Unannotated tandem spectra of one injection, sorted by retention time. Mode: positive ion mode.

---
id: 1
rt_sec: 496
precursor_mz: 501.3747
mz_values: [80.948, 84.968, 117.093, 121.013, 121.072, 131.000, 142.943, 166.920, 190.901, 203.026, 234.938, 249.011, 251.184, 254.105, 276.984, 277.107, 284.204, 289.877, 298.909, 305.142, 366.136, 371.247, 374.115, 384.195, 422.255, 447.178, 459.376, 501.374]
intensity_values: [4, 6, 6, 6, 6, 6, 5, 4, 4, 6, 5, 4, 4, 5, 5, 7, 6, 4, 5, 5, 5, 4, 5, 4, 5, 5, 5, 100]

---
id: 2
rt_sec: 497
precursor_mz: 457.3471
mz_values: [80.948, 111.006, 133.109, 158.907, 165.093, 177.128, 184.892, 232.925, 233.086, 234.049, 240.958, 241.217, 242.931, 252.064, 253.167, 261.120, 290.100, 295.889, 311.015, 331.072, 333.246, 341.007, 373.269, 388.329, 438.134, 455.172, 455.206, 457.351]
intensity_values: [5, 5, 7, 4, 5, 4, 4, 4, 4, 5, 4, 5, 4, 4, 5, 5, 4, 4, 4, 4, 4, 4, 4, 5, 4, 6, 4, 100]

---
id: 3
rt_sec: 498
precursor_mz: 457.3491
mz_values: [105.078, 132.994, 164.925, 173.032, 176.068, 177.093, 196.036, 204.917, 206.931, 225.013, 229.105, 229.964, 245.068, 261.133, 268.298, 269.106, 292.870, 301.973, 327.220, 339.151, 340.100, 354.936, 355.025, 397.162, 418.168, 419.094, 455.191, 457.348]
intensity_values: [15, 11, 13, 9, 10, 20, 8, 14, 10, 9, 8, 8, 8, 9, 11, 10, 10, 12, 8, 8, 12, 8, 10, 9, 10, 12, 11, 100]

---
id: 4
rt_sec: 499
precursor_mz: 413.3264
mz_values: [97.096, 105.070, 107.087, 135.112, 149.099, 152.966, 158.083, 161.016, 164.919, 165.160, 184.983, 185.891, 188.090, 189.092, 207.086, 217.112, 219.209, 228.023, 233.156, 259.175, 296.922, 301.213, 303.228, 307.104, 325.198, 327.119, 343.200, 413.321]
intensity_values: [5, 5, 6, 6, 6, 6, 6, 5, 6, 5, 5, 6, 7, 6, 6, 5, 5, 7, 6, 10, 6, 6, 5, 6, 7, 6, 5, 100]

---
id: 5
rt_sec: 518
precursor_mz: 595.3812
mz_values: [105.006, 129.047, 135.002, 156.948, 162.911, 172.120, 195.967, 196.869, 212.088, 222.082, 227.019, 231.909, 240.027, 240.119, 242.940, 253.106, 270.066, 280.110, 305.128, 332.945, 337.926, 423.244, 455.163, 462.757, 469.246, 551.275, 552.737, 595.379]
intensity_values: [5, 4, 5, 5, 6, 4, 5, 5, 4, 5, 4, 4, 4, 4, 5, 5, 5, 4, 5, 5, 4, 4, 5, 5, 5, 6, 4, 100]

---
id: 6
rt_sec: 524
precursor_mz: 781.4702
mz_values: [129.057, 133.086, 138.910, 163.170, 165.976, 172.927, 190.901, 231.023, 268.976, 301.199, 304.115, 307.038, 360.029, 376.074, 376.826, 401.137, 401.995, 402.992, 416.729, 469.327, 472.313, 491.309, 496.336, 518.472, 519.097, 597.547, 761.549, 781.471]
intensity_values: [5, 4, 5, 6, 4, 4, 4, 4, 4, 4, 3, 4, 3, 3, 3, 4, 3, 4, 4, 4, 3, 4, 3, 4, 4, 4, 3, 100]

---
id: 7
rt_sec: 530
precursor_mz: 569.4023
mz_values: [89.064, 132.992, 146.936, 163.051, 164.922, 167.110, 174.016, 177.070, 181.019, 184.060, 184.887, 195.013, 262.829, 284.304, 285.811, 291.992, 300.275, 301.209, 327.079, 340.243, 342.782, 363.887, 437.256, 442.150, 526.068, 552.552, 566.337, 569.402]
intensity_values: [14, 14, 12, 18, 15, 12, 14, 14, 14, 17, 20, 12, 16, 16, 15, 12, 15, 14, 12, 13, 14, 16, 12, 12, 12, 13, 13, 100]

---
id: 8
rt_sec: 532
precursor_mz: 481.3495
mz_values: [90.975, 133.070, 148.092, 149.103, 172.092, 184.892, 191.110, 223.792, 227.027, 229.165, 242.838, 254.094, 276.180, 290.076, 290.821, 297.086, 299.050, 311.278, 316.165, 323.279, 327.219, 344.134, 353.013, 371.798, 379.192, 391.119, 402.820, 481.347]
intensity_values: [9, 8, 9, 8, 9, 14, 8, 7, 8, 7, 7, 8, 7, 8, 6, 8, 7, 10, 9, 8, 10, 8, 9, 8, 8, 6, 11, 100]

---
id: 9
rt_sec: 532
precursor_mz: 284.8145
mz_values: [88.078, 91.055, 95.049, 115.964, 131.064, 132.056, 135.128, 143.074, 149.064, 163.094, 163.127, 163.145, 165.112, 170.081, 171.083, 173.985, 185.108, 186.178, 189.158, 211.212, 212.878, 213.166, 214.120, 215.104, 220.872, 229.894, 244.091, 283.116]
intensity_values: [48, 54, 79, 49, 62, 71, 59, 82, 54, 49, 45, 67, 50, 49, 58, 57, 46, 48, 49, 46, 47, 47, 50, 55, 63, 47, 51, 100]

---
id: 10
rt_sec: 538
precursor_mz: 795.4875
mz_values: [111.048, 161.011, 162.909, 184.069, 184.899, 185.106, 186.111, 187.004, 190.893, 204.920, 218.932, 269.119, 285.822, 286.828, 303.072, 321.273, 350.771, 377.888, 389.262, 455.214, 538.523, 602.354, 643.368, 657.362, 693.067, 793.513, 793.592, 795.485]
intensity_values: [4, 3, 3, 3, 4, 3, 2, 3, 3, 2, 2, 3, 2, 3, 4, 2, 3, 2, 3, 4, 2, 3, 3, 3, 3, 2, 2, 100]

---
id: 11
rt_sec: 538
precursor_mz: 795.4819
mz_values: [167.975, 170.032, 177.122, 185.135, 196.870, 242.940, 254.104, 268.950, 273.846, 284.814, 301.199, 339.268, 360.157, 360.803, 363.008, 381.297, 445.010, 470.724, 490.895, 506.715, 509.325, 523.286, 556.417, 561.352, 669.987, 709.297, 712.128, 795.485]
intensity_values: [4, 5, 5, 5, 6, 4, 4, 5, 5, 6, 6, 7, 4, 4, 4, 5, 5, 4, 4, 8, 6, 4, 6, 5, 5, 5, 5, 100]

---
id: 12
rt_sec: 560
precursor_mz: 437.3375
mz_values: [97.066, 135.082, 148.085, 159.125, 161.137, 165.040, 167.015, 168.070, 175.006, 177.096, 184.890, 195.124, 198.089, 202.115, 212.981, 216.925, 219.173, 265.871, 295.150, 314.224, 321.829, 332.122, 367.205, 367.232, 376.128, 397.198, 410.180, 437.338]
intensity_values: [11, 8, 10, 10, 14, 7, 7, 7, 11, 7, 9, 9, 10, 7, 9, 8, 9, 7, 7, 7, 8, 8, 12, 7, 10, 7, 7, 100]

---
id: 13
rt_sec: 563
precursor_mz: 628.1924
mz_values: [73.049, 149.043, 207.035, 223.064, 225.039, 227.028, 268.981, 281.048, 282.045, 285.010, 286.005, 287.004, 297.077, 299.061, 341.011, 355.068, 356.070, 357.068, 358.056, 359.027, 360.030, 371.103, 372.100, 429.089, 431.079, 485.263, 625.015, 625.048]
intensity_values: [14, 23, 15, 56, 43, 14, 15, 26, 15, 44, 18, 16, 18, 81, 14, 100, 51, 26, 14, 35, 14, 23, 15, 14, 15, 14, 15, 14]

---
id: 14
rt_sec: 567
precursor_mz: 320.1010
mz_values: [80.051, 107.062, 144.079, 147.104, 158.093, 158.974, 159.105, 160.077, 160.107, 162.087, 163.083, 173.134, 176.143, 177.149, 194.106, 195.080, 202.098, 231.186, 252.114, 253.115, 254.112, 255.127, 256.260, 260.004, 267.215, 276.121, 303.193, 318.223]
intensity_values: [12, 10, 10, 9, 10, 9, 8, 9, 9, 11, 11, 10, 38, 12, 11, 11, 8, 11, 100, 15, 17, 12, 8, 8, 8, 9, 11, 8]

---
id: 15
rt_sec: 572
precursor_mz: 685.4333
mz_values: [155.115, 170.959, 195.174, 199.082, 220.072, 232.913, 246.124, 268.816, 278.107, 284.813, 290.117, 342.326, 342.786, 351.103, 361.331, 382.144, 405.406, 411.239, 429.240, 474.294, 477.330, 478.251, 497.307, 548.939, 647.631, 673.145, 681.963, 685.430]
intensity_values: [9, 9, 7, 9, 6, 9, 8, 6, 9, 19, 7, 7, 6, 7, 6, 8, 7, 7, 9, 7, 6, 6, 9, 7, 7, 7, 8, 100]

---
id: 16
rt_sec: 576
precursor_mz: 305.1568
mz_values: [118.074, 119.067, 127.075, 134.088, 149.130, 153.003, 160.067, 163.074, 167.089, 172.120, 176.147, 188.079, 197.090, 205.156, 206.137, 206.972, 208.886, 216.077, 221.097, 231.199, 235.212, 248.108, 263.139, 268.178, 278.137, 303.138, 303.169, 305.157]
intensity_values: [18, 15, 14, 17, 12, 15, 16, 12, 16, 24, 16, 18, 12, 16, 14, 12, 14, 12, 17, 12, 15, 12, 14, 12, 17, 32, 12, 100]

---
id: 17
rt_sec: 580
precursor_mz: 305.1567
mz_values: [109.073, 125.095, 134.104, 159.090, 169.051, 172.940, 178.886, 183.115, 184.087, 206.100, 209.099, 212.236, 219.091, 226.127, 231.084, 231.897, 232.155, 236.122, 236.158, 239.156, 245.167, 246.083, 246.131, 266.134, 268.106, 288.055, 303.143, 305.157]
intensity_values: [7, 11, 12, 8, 12, 7, 8, 7, 11, 11, 9, 18, 8, 7, 7, 7, 7, 12, 7, 8, 10, 10, 8, 11, 8, 8, 7, 100]

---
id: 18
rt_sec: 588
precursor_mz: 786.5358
mz_values: [123.093, 124.089, 125.087, 126.070, 126.103, 127.082, 145.071, 160.923, 230.984, 245.105, 258.090, 284.818, 297.093, 314.965, 345.766, 359.143, 488.668, 495.265, 551.324, 569.161, 607.388, 608.393, 608.611, 663.445, 664.455, 665.445, 697.959, 786.529]
intensity_values: [4, 100, 8, 5, 5, 4, 5, 4, 4, 4, 4, 7, 7, 4, 5, 4, 4, 11, 13, 4, 17, 12, 5, 4, 5, 4, 4, 4]

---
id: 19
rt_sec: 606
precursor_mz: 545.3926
mz_values: [116.082, 143.015, 146.981, 183.174, 185.113, 186.116, 193.013, 194.963, 198.866, 203.051, 265.080, 266.086, 282.103, 289.095, 305.143, 313.031, 325.373, 326.271, 329.211, 349.967, 371.228, 381.200, 404.986, 405.237, 405.330, 406.243, 421.270, 545.391]
intensity_values: [15, 9, 10, 10, 41, 9, 8, 9, 9, 10, 97, 9, 8, 9, 22, 8, 12, 9, 9, 10, 10, 11, 8, 56, 10, 13, 9, 100]

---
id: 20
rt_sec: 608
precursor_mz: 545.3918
mz_values: [134.059, 146.984, 148.048, 165.022, 167.923, 182.054, 184.884, 185.115, 193.012, 196.061, 231.108, 235.102, 252.948, 261.126, 265.081, 266.078, 283.042, 305.135, 338.105, 405.237, 406.241, 407.330, 472.131, 529.373, 542.423, 543.377, 543.711, 545.394]
intensity_values: [8, 8, 10, 10, 7, 7, 8, 20, 8, 7, 7, 7, 8, 7, 98, 13, 9, 38, 7, 100, 8, 7, 7, 7, 7, 7, 7, 92]

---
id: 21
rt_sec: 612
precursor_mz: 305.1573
mz_values: [96.941, 108.049, 113.057, 136.088, 145.076, 150.100, 163.089, 164.119, 173.105, 184.085, 184.976, 185.157, 198.070, 201.099, 203.076, 204.084, 211.128, 213.245, 224.095, 228.074, 231.117, 236.140, 261.992, 264.104, 289.149, 290.103, 303.139, 305.157]
intensity_values: [12, 8, 13, 9, 12, 12, 8, 11, 7, 8, 8, 10, 8, 7, 11, 8, 9, 8, 8, 11, 9, 8, 7, 8, 9, 10, 17, 100]

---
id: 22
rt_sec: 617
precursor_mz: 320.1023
mz_values: [134.085, 136.089, 137.100, 145.093, 153.096, 158.083, 173.003, 174.090, 176.143, 177.148, 184.074, 187.091, 191.085, 191.118, 194.067, 198.073, 200.110, 209.093, 214.111, 220.087, 241.112, 250.091, 252.115, 253.120, 254.110, 264.130, 277.166, 290.025]
intensity_values: [9, 12, 11, 8, 8, 9, 8, 8, 72, 8, 11, 9, 11, 9, 11, 9, 9, 14, 9, 8, 9, 8, 100, 21, 31, 18, 8, 11]

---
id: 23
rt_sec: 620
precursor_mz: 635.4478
mz_values: [124.039, 132.101, 133.086, 134.035, 136.096, 152.043, 153.081, 166.119, 181.108, 226.127, 227.132, 237.076, 287.104, 295.186, 297.090, 310.121, 339.001, 371.167, 426.259, 495.278, 497.152, 504.131, 509.308, 509.399, 510.326, 543.071, 633.907, 635.447]
intensity_values: [3, 2, 4, 3, 4, 2, 3, 3, 2, 4, 3, 2, 3, 3, 3, 3, 3, 3, 3, 4, 2, 2, 7, 2, 4, 3, 2, 100]

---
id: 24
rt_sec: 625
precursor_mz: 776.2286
mz_values: [147.063, 149.044, 167.054, 209.013, 221.090, 223.062, 225.062, 239.102, 267.998, 271.184, 281.053, 282.045, 285.007, 286.000, 297.083, 299.060, 301.061, 341.016, 355.069, 356.070, 357.063, 359.026, 361.025, 371.097, 429.087, 430.093, 445.113, 446.126]
intensity_values: [10, 18, 11, 11, 9, 47, 16, 10, 9, 9, 21, 12, 16, 11, 20, 32, 18, 14, 100, 50, 34, 59, 10, 35, 26, 16, 16, 14]

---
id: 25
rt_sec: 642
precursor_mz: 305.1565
mz_values: [80.049, 113.060, 121.065, 123.077, 125.085, 130.076, 131.087, 149.113, 161.102, 171.089, 176.094, 180.106, 190.078, 190.901, 192.115, 200.082, 200.105, 212.239, 216.120, 217.106, 233.898, 241.119, 248.099, 263.168, 264.133, 276.191, 303.143, 305.158]
intensity_values: [13, 12, 10, 14, 13, 10, 10, 9, 14, 9, 10, 13, 9, 9, 9, 10, 10, 11, 9, 13, 11, 11, 10, 9, 11, 9, 20, 100]

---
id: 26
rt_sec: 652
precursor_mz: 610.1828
mz_values: [147.067, 149.046, 167.056, 221.086, 222.088, 223.067, 239.093, 240.094, 266.999, 268.976, 281.050, 282.053, 283.051, 285.011, 286.012, 299.062, 300.061, 301.060, 344.979, 355.070, 356.069, 357.070, 400.981, 415.036, 418.994, 419.994, 420.991, 448.313]
intensity_values: [15, 37, 13, 36, 18, 12, 31, 21, 13, 16, 39, 16, 14, 57, 36, 49, 20, 20, 13, 100, 25, 33, 28, 24, 19, 19, 12, 12]

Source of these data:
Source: Rattus norvegicus
Acquired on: maXis
Material: feces
Method: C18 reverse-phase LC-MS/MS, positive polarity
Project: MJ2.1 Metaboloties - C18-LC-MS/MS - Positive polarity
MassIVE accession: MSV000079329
